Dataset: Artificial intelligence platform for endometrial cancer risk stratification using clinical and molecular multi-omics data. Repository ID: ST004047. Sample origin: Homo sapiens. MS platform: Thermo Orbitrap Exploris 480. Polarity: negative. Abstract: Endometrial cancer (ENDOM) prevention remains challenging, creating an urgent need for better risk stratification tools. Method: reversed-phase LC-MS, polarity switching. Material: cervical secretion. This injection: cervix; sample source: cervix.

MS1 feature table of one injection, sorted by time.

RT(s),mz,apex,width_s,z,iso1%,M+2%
307,551.032,2.6e5,74,-,-,-
307,261.134,9.1e5,4,1,12,-
307,197.082,5.6e5,3,-,-,-
307,198.023,2.7e5,5,-,-,-
308,241.073,9.2e5,4,1,14,-
309,83.025,1.2e6,19,-,-,-
309,127.001,6.3e5,16,-,-,-
309,225.113,3.4e5,7,-,-,-
310,238.072,9.3e5,5,1,17,-
310,202.987,4.6e5,151,-,-,-
310,255.115,3.2e5,6,-,-,-
311,222.111,1.5e6,3,1,9,-
311,282.132,9.6e5,3,1,13,-
311,225.062,5.6e5,3,-,-,-
311,143.991,4.3e5,64,-,-,-
311,139.113,3.2e5,3,-,-,-
311,254.067,2.8e5,4,-,-,-
311,219.977,3.4e5,75,-,-,-
311,357.156,2.9e5,5,-,-,-
312,319.080,9.7e5,3,-,-,-
312,322.055,8.4e5,3,-,-,-
312,381.107,5.9e5,3,-,-,-
312,315.135,4.2e5,3,-,-,-
312,363.106,4.1e5,4,-,-,-
312,1071.835,3.1e5,4,3,132,-
313,371.219,8.1e5,5,1,18,-
313,107.050,6.1e5,5,-,-,-
313,271.985,5.1e5,5,-,-,-
313,116.025,3.6e5,7,-,-,-
313,79.957,3.0e5,5,-,-,-
313,144.045,1.9e6,5,1,12,-
313,252.013,7.6e5,5,-,-,-
313,167.035,3.6e5,5,-,-,-
313,354.203,2.6e5,4,-,-,-
314,122.033,1.1e6,3,-,-,-
314,291.171,3.1e5,4,-,-,-
314,256.155,3.0e5,5,-,-,-
315,692.305,4.9e5,3,1,54,-
315,151.040,3.3e5,5,-,-,-
315,183.064,2.8e5,5,-,-,-
316,73.029,7.8e5,20,-,-,-
316,143.071,5.7e5,7,-,-,-
317,96.970,9.6e5,26,-,-,-
317,78.959,8.7e5,24,-,-,-
317,504.283,6.8e5,4,1,24,-
317,231.124,6.4e5,5,-,-,-
317,149.010,6.2e5,4,-,-,-
317,166.040,4.1e5,5,-,-,-
317,227.038,3.2e5,5,-,-,-
317,163.061,2.6e5,3,-,-,-
317,297.134,1.4e6,5,-,-,-
317,175.098,3.2e5,5,-,-,-
319,707.762,7.2e5,5,2,68,-
319,345.228,3.8e5,5,-,-,-
319,543.281,3.2e5,3,-,-,-
319,696.771,2.7e6,5,2,66,-
319,357.239,1.5e6,5,1,19,-
319,346.260,4.2e5,10,-,-,-
319,208.095,3.5e5,3,-,-,-
319,173.082,3.1e5,5,-,-,-
319,404.265,3.0e5,6,-,-,-
320,174.056,8.9e5,4,-,-,-
320,121.023,5.2e5,7,-,-,-
320,661.253,4.5e5,5,2,89,-
320,130.066,3.3e5,4,-,-,-
320,476.171,2.6e5,7,-,-,-
321,256.059,4.4e5,4,-,-,-
321,189.017,1.0e6,9,-,-,-
321,99.926,8.5e5,80,-,-,-
321,117.929,8.5e5,38,-,-,-
321,255.114,8.4e5,5,1,22,-
321,294.991,4.6e5,11,-,-,-
321,180.985,4.3e5,9,-,-,-
321,233.043,3.5e5,12,-,-,-
321,93.035,2.8e5,11,-,-,-
322,279.019,2.5e6,11,1,13,-
322,178.988,1.2e6,11,-,-,-
322,218.130,1.0e6,4,-,-,-
322,263.041,7.6e5,11,1,18,27
322,231.124,7.4e5,3,-,-,-
322,285.035,7.0e5,11,-,-,-
322,361.022,6.5e5,11,-,-,-
322,449.042,5.1e5,13,-,-,-
322,341.034,4.6e5,7,-,-,-
322,360.239,3.8e5,7,-,-,-
322,347.051,3.2e5,9,-,-,-
322,227.092,3.1e5,7,-,-,-
322,240.988,2.9e5,9,-,-,-
322,429.054,2.8e5,9,-,-,-
322,615.306,2.7e5,5,-,-,-
323,1056.505,4.7e5,3,2,101,-
323,443.025,2.8e5,9,-,-,-
323,541.265,1.4e6,7,1,29,-
323,432.181,1.2e6,3,-,-,-
323,570.794,9.7e5,4,2,73,-
323,367.039,6.7e5,13,1,19,-
323,137.036,4.5e5,4,-,-,-
323,77.040,3.0e5,7,-,-,-
324,341.208,7.5e5,6,1,20,-
324,157.087,7.1e5,7,-,-,-
